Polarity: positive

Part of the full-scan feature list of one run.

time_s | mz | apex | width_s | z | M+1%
42 | 254.950 | 2.2e2 | 3 | - | -
42 | 413.894 | 1.4e2 | 4 | - | -
42 | 184.968 | 9.0e1 | 4 | - | -
42 | 114.993 | 8.9e1 | 4 | - | -
42 | 231.931 | 7.8e1 | 4 | - | -
42 | 245.028 | 6.9e1 | 3 | - | -
42 | 130.047 | 6.6e1 | 5 | - | -
43 | 110.005 | 7.6e2 | 3 | - | -
43 | 129.042 | 3.2e2 | 5 | - | -
43 | 182.968 | 2.6e2 | 4 | - | -
43 | 111.014 | 2.5e2 | 4 | - | -
43 | 112.011 | 2.4e2 | 5 | 1 | 7
43 | 213.923 | 1.9e2 | 4 | - | -
43 | 200.979 | 1.9e2 | 4 | - | -
43 | 640.895 | 1.5e2 | 4 | - | -
43 | 128.025 | 1.4e2 | 5 | - | -
43 | 638.896 | 1.3e2 | 4 | - | -
43 | 639.894 | 1.3e2 | 3 | - | -
43 | 225.000 | 1.3e2 | 5 | - | -
43 | 669.848 | 1.3e2 | 4 | - | -
43 | 225.995 | 1.2e2 | 4 | - | -
43 | 671.848 | 1.2e2 | 3 | - | -
43 | 268.958 | 9.5e1 | 3 | - | -
43 | 672.841 | 8.7e1 | 4 | - | -
43 | 299.911 | 8.4e1 | 5 | - | -
43 | 255.951 | 8.1e1 | 3 | - | -
43 | 383.945 | 7.5e1 | 3 | - | -
43 | 244.030 | 7.5e1 | 4 | - | -
43 | 273.981 | 7.1e1 | 3 | - | -
43 | 673.839 | 7.0e1 | 4 | - | -
43 | 201.981 | 6.9e1 | 3 | - | -
43 | 202.979 | 6.7e1 | 4 | - | -
43 | 412.930 | 5.4e1 | 3 | - | -
43 | 123.047 | 5.3e1 | 4 | - | -
43 | 269.959 | 5.0e1 | 3 | - | -
43 | 140.966 | 2.8e2 | 5 | - | -
43 | 243.029 | 1.9e2 | 3 | - | -
43 | 170.073 | 1.4e2 | 5 | - | -
43 | 382.941 | 1.3e2 | 4 | - | -
43 | 151.042 | 1.1e2 | 4 | - | -
43 | 670.851 | 9.9e1 | 3 | - | -
43 | 299.906 | 8.0e1 | 4 | - | -
43 | 183.970 | 7.4e1 | 4 | - | -
43 | 415.888 | 6.6e1 | 4 | - | -
43 | 127.028 | 5.5e1 | 4 | - | -
43 | 147.059 | 5.5e1 | 3 | - | -
43 | 526.911 | 5.4e1 | 2 | - | -
44 | 641.892 | 1.4e2 | 4 | - | -
44 | 112.974 | 1.1e2 | 4 | - | -
44 | 141.967 | 8.1e1 | 3 | - | -
44 | 131.043 | 5.8e1 | 4 | - | -
46 | 320.874 | 6.3e2 | 2 | - | -
46 | 322.874 | 2.7e2 | 2 | - | -
46 | 526.766 | 2.8e2 | 3 | - | -
46 | 442.807 | 2.0e2 | 2 | - | -
47 | 542.738 | 8.8e2 | 3 | - | -
47 | 458.779 | 7.8e2 | 4 | - | -
47 | 544.742 | 4.4e2 | 4 | - | -
47 | 274.884 | 2.0e2 | 3 | - | -
47 | 444.806 | 7.5e1 | 3 | - | -
47 | 632.663 | 3.4e2 | 2 | - | -
47 | 800.589 | 2.2e2 | 2 | - | -
47 | 382.775 | 1.8e2 | 2 | - | -
47 | 794.622 | 1.2e2 | 2 | - | -
47 | 294.854 | 1.1e2 | 3 | - | -
47 | 958.513 | 7.4e1 | 3 | - | -
47 | 1047.485 | 5.6e1 | 2 | - | -
48 | 290.853 | 2.9e3 | 3 | - | -
48 | 122.927 | 9.9e2 | 3 | - | -
48 | 292.855 | 9.4e2 | 3 | - | -
48 | 208.892 | 5.3e2 | 3 | - | -
48 | 124.929 | 2.0e2 | 3 | - | -
48 | 291.862 | 1.3e2 | 3 | - | -
48 | 462.778 | 8.1e1 | 3 | - | -
48 | 207.903 | 7.1e1 | 3 | - | -
49 | 175.125 | 4.3e2 | 3 | - | -
49 | 204.878 | 1.5e2 | 2 | - | -
50 | 185.039 | 8.1e2 | 2 | - | -
50 | 171.022 | 1.3e2 | 2 | - | -
50 | 340.814 | 1.0e2 | 2 | - | -
50 | 105.116 | 9.0e1 | 3 | - | -
51 | 104.108 | 5.0e2 | 5 | - | -
51 | 310.835 | 1.1e2 | 3 | - | -
51 | 131.057 | 6.6e1 | 4 | - | -
51 | 148.061 | 6.0e2 | 4 | - | -
51 | 147.080 | 4.6e2 | 4 | - | -
51 | 102.059 | 1.8e2 | 3 | - | -
52 | 104.074 | 1.7e2 | 2 | - | -
52 | 176.109 | 5.9e1 | 3 | - | -
53 | 219.035 | 1.6e2 | 4 | - | -
53 | 455.125 | 5.0e2 | 2 | - | -
54 | 138.058 | 3.5e2 | 3 | - | -
54 | 293.071 | 6.3e2 | 2 | - | -
55 | 193.076 | 9.2e1 | 3 | - | -
55 | 263.024 | 4.0e2 | 12 | - | -
55 | 148.065 | 3.0e2 | 7 | - | -
55 | 489.201 | 1.6e2 | 5 | - | -
56 | 543.139 | 1.1e3 | 3 | 1 | 21
56 | 335.072 | 4.0e2 | 2 | - | -
56 | 276.126 | 3.7e2 | 3 | - | -
56 | 343.133 | 3.4e2 | 2 | - | -
56 | 490.190 | 2.8e2 | 7 | 1 | 24
56 | 116.074 | 2.6e2 | 3 | - | -
56 | 145.054 | 2.2e2 | 2 | - | -
56 | 163.065 | 1.3e2 | 2 | - | -
56 | 706.199 | 1.1e2 | 2 | - | -
56 | 432.182 | 7.6e1 | 5 | - | -
56 | 109.032 | 5.8e1 | 3 | - | -
56 | 348.077 | 8.7e2 | 3 | - | -
56 | 127.043 | 3.2e2 | 3 | - | -
56 | 277.116 | 1.5e2 | 4 | - | -
56 | 652.245 | 6.6e1 | 4 | - | -
56 | 484.125 | 5.9e1 | 3 | - | -
56 | 1032.320 | 5.7e1 | 3 | - | -
56 | 514.144 | 5.2e1 | 3 | - | -
56 | 883.265 | 5.1e1 | 3 | 2 | 60
57 | 325.121 | 5.1e2 | 3 | 1 | 21
57 | 1407.445 | 1.3e2 | 4 | 1 | 60
57 | 685.246 | 1.0e2 | 3 | - | -
57 | 361.145 | 8.2e1 | 4 | - | -
57 | 219.105 | 7.7e1 | 4 | - | -
57 | 1578.493 | 5.7e1 | 4 | 2 | 146
57 | 462.191 | 5.6e1 | 6 | - | -
57 | 541.139 | 4.9e1 | 5 | - | -
57 | 381.072 | 3.5e3 | 9 | - | -
57 | 382.090 | 9.2e2 | 8 | - | -
57 | 383.088 | 7.0e2 | 8 | 1 | 18
57 | 723.207 | 5.4e2 | 3 | 1 | 27
57 | 365.113 | 3.1e2 | 8 | - | -
57 | 1065.329 | 2.1e2 | 4 | 1 | 46
57 | 503.216 | 2.1e2 | 4 | 1 | 23
57 | 476.172 | 1.4e2 | 7 | 1 | 25
57 | 161.099 | 1.2e2 | 4 | - | -
57 | 448.180 | 6.5e1 | 5 | - | -
57 | 134.051 | 6.1e1 | 7 | - | -
57 | 1749.552 | 6.1e1 | 3 | 2 | 119
57 | 541.148 | 5.2e1 | 5 | - | -
58 | 460.212 | 5.1e2 | 3 | 1 | 21
58 | 738.167 | 1.0e2 | 8 | 1 | 70
58 | 134.050 | 6.9e1 | 10 | - | -
58 | 576.110 | 6.7e1 | 8 | - | -
58 | 118.090 | 2.5e2 | 3 | 1 | 10
58 | 1139.263 | 6.9e1 | 3 | - | -
59 | 859.134 | 1.1e2 | 5 | - | -
59 | 739.163 | 6.3e1 | 9 | - | -
59 | 455.029 | 5.5e1 | 3 | - | -
59 | 1201.246 | 5.4e1 | 5 | 1 | 58
59 | 776.126 | 5.2e1 | 5 | - | -
59 | 799.147 | 5.1e1 | 5 | - | -
60 | 517.016 | 1.2e2 | 6 | - | -
61 | 396.047 | 6.0e1 | 12 | - | -
64 | 490.183 | 5.0e1 | 3 | - | -
66 | 242.999 | 1.3e2 | 7 | - | -
72 | 276.129 | 6.1e1 | 6 | - | -
78 | 460.208 | 6.5e1 | 4 | - | -
78 | 118.091 | 1.7e2 | 3 | 1 | 8
79 | 348.073 | 1.0e3 | 3 | - | -
79 | 484.124 | 1.8e2 | 3 | - | -
79 | 277.040 | 9.2e1 | 3 | - | -
79 | 364.077 | 7.9e1 | 3 | - | -
85 | 150.063 | 1.7e2 | 6 | - | -
85 | 133.037 | 9.6e1 | 5 | - | -
90 | 242.997 | 1.3e2 | 5 | - | -
91 | 169.019 | 1.6e2 | 6 | - | -
92 | 129.023 | 1.4e2 | 8 | - | -
92 | 393.992 | 1.3e2 | 7 | 1 | 24
92 | 437.986 | 1.2e2 | 6 | - | -
92 | 438.995 | 8.1e1 | 7 | - | -
93 | 139.008 | 1.3e2 | 9 | - | -
101 | 337.096 | 8.6e1 | 6 | 1 | 21
107 | 166.067 | 6.0e1 | 6 | - | -
107 | 165.058 | 3.8e2 | 3 | - | -
107 | 123.047 | 3.5e2 | 6 | - | -
108 | 322.092 | 3.9e2 | 3 | 2 | 34
108 | 643.181 | 3.2e2 | 3 | 1 | 24
108 | 330.072 | 9.4e1 | 5 | - | -
108 | 514.138 | 8.6e1 | 4 | - | -
109 | 332.146 | 1.4e2 | 4 | - | -
109 | 130.055 | 9.2e1 | 17 | - | -
109 | 332.142 | 1.8e2 | 3 | - | -
110 | 229.162 | 5.0e1 | 6 | - | -
110 | 113.040 | 6.6e1 | 4 | - | -
112 | 308.093 | 9.5e1 | 3 | - | -
113 | 182.084 | 5.6e2 | 4 | - | -
113 | 307.087 | 4.0e2 | 5 | 2 | 28
113 | 613.169 | 3.8e2 | 3 | 1 | 26
113 | 165.059 | 3.6e2 | 4 | 1 | 12
113 | 136.080 | 1.8e2 | 4 | - | -
113 | 484.127 | 1.2e2 | 4 | - | -
113 | 289.984 | 8.1e1 | 4 | - | -
113 | 183.091 | 7.8e1 | 6 | - | -
113 | 147.052 | 6.7e1 | 3 | 1 | 18
113 | 101.027 | 1.6e2 | 4 | 1 | 8
113 | 346.068 | 1.2e2 | 2 | 1 | 13
113 | 355.087 | 7.5e1 | 3 | - | -
115 | 170.049 | 7.1e1 | 4 | - | -
117 | 348.079 | 3.0e2 | 3 | - | -
117 | 349.087 | 5.2e1 | 4 | - | -
118 | 132.104 | 3.4e2 | 3 | - | -
119 | 269.117 | 3.4e2 | 3 | - | -
119 | 136.066 | 2.9e2 | 3 | - | -
123 | 152.061 | 1.1e2 | 2 | - | -
123 | 284.110 | 5.2e1 | 3 | - | -
125 | 141.965 | 7.7e1 | 14 | - | -
130 | 229.164 | 1.1e2 | 4 | - | -
131 | 261.151 | 6.7e1 | 3 | - | -
132 | 113.970 | 5.5e1 | 31 | - | -
151 | 350.006 | 9.9e1 | 3 | - | -
153 | 167.097 | 1.2e2 | 2 | - | -
153 | 120.082 | 5.5e2 | 3 | - | -
156 | 434.168 | 5.9e1 | 4 | - | -
160 | 195.128 | 5.2e1 | 2 | - | -
160 | 281.160 | 7.6e1 | 3 | - | -
163 | 404.163 | 7.5e1 | 3 | - | -
163 | 308.098 | 6.5e1 | 5 | - | -
167 | 219.059 | 1.3e2 | 3 | - | -
167 | 404.154 | 8.0e1 | 3 | - | -
167 | 308.102 | 4.9e1 | 6 | - | -
168 | 158.969 | 5.5e1 | 9 | - | -
171 | 219.057 | 1.6e2 | 3 | - | -
172 | 203.148 | 8.9e1 | 2 | - | -
175 | 474.184 | 4.1e2 | 3 | - | -
182 | 239.156 | 8.7e1 | 2 | - | -
182 | 298.108 | 1.1e2 | 2 | - | -
183 | 501.140 | 1.3e2 | 3 | - | -
187 | 229.161 | 6.0e1 | 7 | - | -
187 | 229.166 | 5.5e1 | 4 | - | -
188 | 448.203 | 4.6e2 | 3 | 1 | 28
191 | 158.968 | 5.1e1 | 31 | - | -
192 | 205.104 | 2.6e2 | 3 | - | -
193 | 353.100 | 5.1e1 | 3 | - | -
196 | 561.255 | 2.0e2 | 3 | 1 | 26
200 | 283.184 | 8.2e1 | 3 | - | -
200 | 265.165 | 5.6e1 | 3 | - | -
201 | 231.178 | 1.3e2 | 3 | - | -
202 | 141.965 | 9.4e1 | 14 | - | -
210 | 611.169 | 7.8e1 | 2 | - | -
211 | 158.969 | 5.0e1 | 4 | - | -
216 | 582.165 | 1.4e3 | 3 | - | -
216 | 1161.320 | 1.9e2 | 2 | - | -
216 | 563.151 | 9.1e1 | 3 | 1 | 26
216 | 608.125 | 7.5e1 | 3 | - | -
216 | 607.619 | 5.7e1 | 4 | - | -
217 | 613.150 | 1.0e2 | 4 | - | -
219 | 177.062 | 1.5e2 | 4 | - | -
220 | 467.134 | 6.8e1 | 3 | - | -
220 | 158.969 | 4.9e1 | 6 | - | -
223 | 743.215 | 5.3e1 | 3 | 1 | 42
226 | 408.191 | 1.5e2 | 3 | - | -
227 | 595.174 | 1.5e2 | 4 | - | -
227 | 681.087 | 5.7e1 | 5 | - | -
227 | 680.089 | 4.9e1 | 5 | - | -
228 | 582.165 | 2.8e3 | 4 | 1 | 25
228 | 1161.314 | 2.8e2 | 2 | 1 | 40
228 | 563.154 | 1.6e2 | 3 | - | -
228 | 1741.460 | 1.5e2 | 3 | 1 | 94
228 | 608.118 | 8.9e1 | 4 | 2 | 64
228 | 580.157 | 2.7e2 | 4 | - | -
228 | 613.155 | 1.6e2 | 6 | - | -
228 | 1214.221 | 9.9e1 | 4 | - | -
228 | 603.148 | 5.5e1 | 5 | - | -
229 | 579.149 | 1.4e2 | 4 | - | -
231 | 581.153 | 5.0e3 | 4 | - | -
231 | 580.151 | 1.3e2 | 4 | - | -
231 | 563.146 | 1.2e2 | 3 | - | -
231 | 1162.311 | 9.9e1 | 2 | 1 | 36
231 | 634.076 | 7.1e1 | 7 | - | -
233 | 565.161 | 4.0e3 | 3 | 1 | 31
233 | 245.193 | 6.6e1 | 4 | - | -
233 | 547.159 | 1.1e2 | 3 | - | -
235 | 612.177 | 2.4e3 | 3 | 1 | 26
235 | 449.120 | 1.9e2 | 3 | - | -
235 | 664.086 | 1.4e2 | 4 | - | -
235 | 665.098 | 1.3e2 | 3 | - | -
235 | 1221.332 | 1.3e2 | 2 | 1 | 54
235 | 1274.253 | 9.7e1 | 2 | - | -
235 | 609.147 | 7.9e1 | 4 | - | -
235 | 666.092 | 5.9e1 | 3 | - | -
235 | 633.155 | 4.9e1 | 4 | - | -
236 | 610.165 | 1.9e2 | 3 | - | -
238 | 757.227 | 5.6e1 | 4 | - | -
238 | 422.169 | 1.1e2 | 4 | - | -
238 | 727.218 | 8.8e1 | 4 | 1 | 42
239 | 582.165 | 5.0e1 | 4 | - | -
240 | 595.184 | 1.5e2 | 3 | 1 | 36
240 | 337.073 | 1.0e2 | 5 | - | -
241 | 337.066 | 1.0e2 | 3 | - | -
241 | 158.969 | 4.9e1 | 14 | - | -
242 | 209.162 | 6.0e1 | 2 | - | -
242 | 652.819 | 5.9e1 | 3 | 2 | 57
243 | 618.083 | 7.5e1 | 4 | 1 | 62
243 | 245.195 | 7.3e1 | 3 | - | -
244 | 566.168 | 3.1e3 | 4 | 1 | 24
244 | 547.154 | 2.8e2 | 3 | - | -
244 | 1129.328 | 1.7e2 | 3 | 1 | 54
244 | 956.152 | 9.9e1 | 2 | - | -
245 | 1295.222 | 6.6e1 | 3 | 1 | 54
245 | 727.221 | 6.0e1 | 3 | - | -
245 | 787.246 | 5.1e1 | 3 | - | -
245 | 731.066 | 1.0e2 | 2 | - | -
245 | 1068.132 | 7.1e1 | 3 | - | -
246 | 340.085 | 6.2e2 | 4 | 1 | 24
246 | 434.031 | 7.7e1 | 4 | - | -
247 | 449.114 | 2.1e3 | 3 | - | -
247 | 450.124 | 5.5e2 | 3 | 1 | 25
248 | 448.110 | 9.6e1 | 3 | - | -
249 | 773.200 | 9.1e1 | 5 | - | -
249 | 618.080 | 5.6e1 | 3 | - | -
250 | 565.158 | 4.8e3 | 4 | - | -
250 | 566.170 | 1.6e3 | 4 | 1 | 26
250 | 547.155 | 1.6e2 | 5 | 1 | 35
250 | 592.125 | 5.8e1 | 2 | 2 | 37
251 | 181.058 | 7.4e1 | 3 | - | -
256 | 235.177 | 1.2e3 | 2 | - | -
256 | 236.191 | 3.5e2 | 4 | 1 | 12
257 | 596.181 | 2.2e3 | 3 | 1 | 20
257 | 1243.259 | 8.6e1 | 3 | - | -
257 | 433.126 | 2.1e2 | 3 | - | -
257 | 648.088 | 1.6e2 | 4 | - | -
257 | 649.095 | 1.4e2 | 3 | 1 | 31
260 | 480.234 | 3.1e2 | 3 | 1 | 29
263 | 757.208 | 5.9e3 | 3 | 1 | 36
263 | 760.225 | 1.5e2 | 2 | - | -
263 | 811.135 | 6.4e1 | 2 | - | -
263 | 566.166 | 6.1e1 | 3 | 1 | 31
265 | 787.222 | 5.2e3 | 3 | 1 | 36
265 | 463.131 | 1.2e2 | 3 | 1 | 21
265 | 626.192 | 2.5e3 | 3 | 1 | 25
265 | 482.250 | 3.2e2 | 3 | - | -
265 | 678.102 | 1.3e2 | 4 | - | -
265 | 841.146 | 5.8e1 | 3 | 1 | 46
265 | 1302.276 | 5.3e1 | 3 | 1 | 83
267 | 535.158 | 2.5e2 | 4 | - | -
268 | 480.235 | 3.3e2 | 4 | - | -
270 | 482.245 | 2.3e2 | 6 | - | -
271 | 141.965 | 9.7e1 | 33 | - | -
271 | 801.239 | 7.9e1 | 2 | - | -
271 | 683.157 | 4.3e2 | 3 | 1 | 30
272 | 595.176 | 2.9e2 | 5 | 1 | 31
273 | 433.124 | 4.0e2 | 3 | 1 | 24
276 | 787.224 | 1.1e2 | 4 | - | -
277 | 581.165 | 1.3e2 | 3 | - | -
278 | 339.080 | 3.8e2 | 3 | - | -
279 | 503.201 | 4.0e2 | 3 | 1 | 29
279 | 669.175 | 1.5e2 | 3 | - | -
279 | 538.238 | 8.3e1 | 3 | - | -
280 | 757.212 | 4.0e2 | 4 | 1 | 40
280 | 593.159 | 1.1e2 | 3 | 1 | 28
281 | 787.221 | 1.5e2 | 4 | 1 | 45
281 | 147.051 | 8.2e1 | 3 | - | -
283 | 595.181 | 5.0e1 | 8 | - | -
283 | 463.133 | 4.0e2 | 3 | - | -
284 | 449.113 | 1.8e3 | 4 | - | -
284 | 450.122 | 4.4e2 | 4 | - | -
284 | 448.112 | 8.7e1 | 3 | - | -
284 | 287.065 | 7.1e1 | 3 | - | -
285 | 655.200 | 8.1e1 | 3 | - | -
286 | 479.128 | 4.2e2 | 4 | - | -
286 | 321.071 | 1.2e2 | 3 | 1 | 17
290 | 595.185 | 5.3e1 | 6 | - | -
291 | 801.229 | 8.2e3 | 4 | 1 | 35
291 | 854.155 | 6.3e1 | 4 | - | -
291 | 741.215 | 3.2e3 | 3 | 1 | 37
291 | 331.092 | 3.0e2 | 5 | 1 | 24
291 | 854.140 | 5.9e1 | 4 | - | -
292 | 493.145 | 3.5e2 | 4 | 1 | 28
292 | 771.215 | 9.2e3 | 2 | 1 | 33
293 | 825.144 | 8.5e1 | 4 | - | -
294 | 385.142 | 6.8e1 | 3 | - | -
295 | 655.199 | 2.5e2 | 3 | - | -
295 | 347.083 | 6.1e1 | 3 | - | -
296 | 207.072 | 5.9e1 | 4 | - | -
297 | 515.168 | 1.6e2 | 3 | 1 | 31
297 | 581.175 | 5.2e1 | 5 | - | -
298 | 579.179 | 2.0e2 | 3 | - | -
299 | 182.196 | 8.4e1 | 5 | - | -
302 | 639.202 | 1.6e3 | 4 | 1 | 30
302 | 640.205 | 4.9e2 | 3 | 1 | 26
303 | 609.192 | 4.3e2 | 4 | 1 | 32
305 | 577.167 | 4.0e2 | 4 | 1 | 28
306 | 625.186 | 2.7e2 | 3 | - | -
307 | 741.217 | 4.0e2 | 3 | 1 | 37
307 | 569.194 | 6.7e1 | 3 | - | -
308 | 595.176 | 1.2e2 | 3 | - | -
308 | 787.219 | 9.0e1 | 4 | 1 | 44
309 | 801.236 | 1.6e2 | 3 | 1 | 42
310 | 771.224 | 4.3e2 | 4 | 1 | 47
312 | 433.121 | 2.9e2 | 4 | 1 | 29
314 | 353.095 | 3.8e2 | 4 | 1 | 21
315 | 158.968 | 6.4e1 | 51 | - | -
315 | 859.203 | 2.5e2 | 3 | 1 | 39
317 | 588.094 | 8.9e1 | 6 | - | -
317 | 492.136 | 1.2e2 | 5 | - | -
317 | 1038.190 | 1.1e2 | 4 | 1 | 77
318 | 493.124 | 4.4e3 | 2 | - | -
318 | 985.277 | 1.9e3 | 3 | 1 | 50
318 | 494.141 | 1.7e3 | 4 | - | -
318 | 495.153 | 4.1e2 | 5 | - | -
318 | 353.097 | 2.3e2 | 4 | 1 | 19
318 | 331.090 | 1.2e2 | 6 | - | -
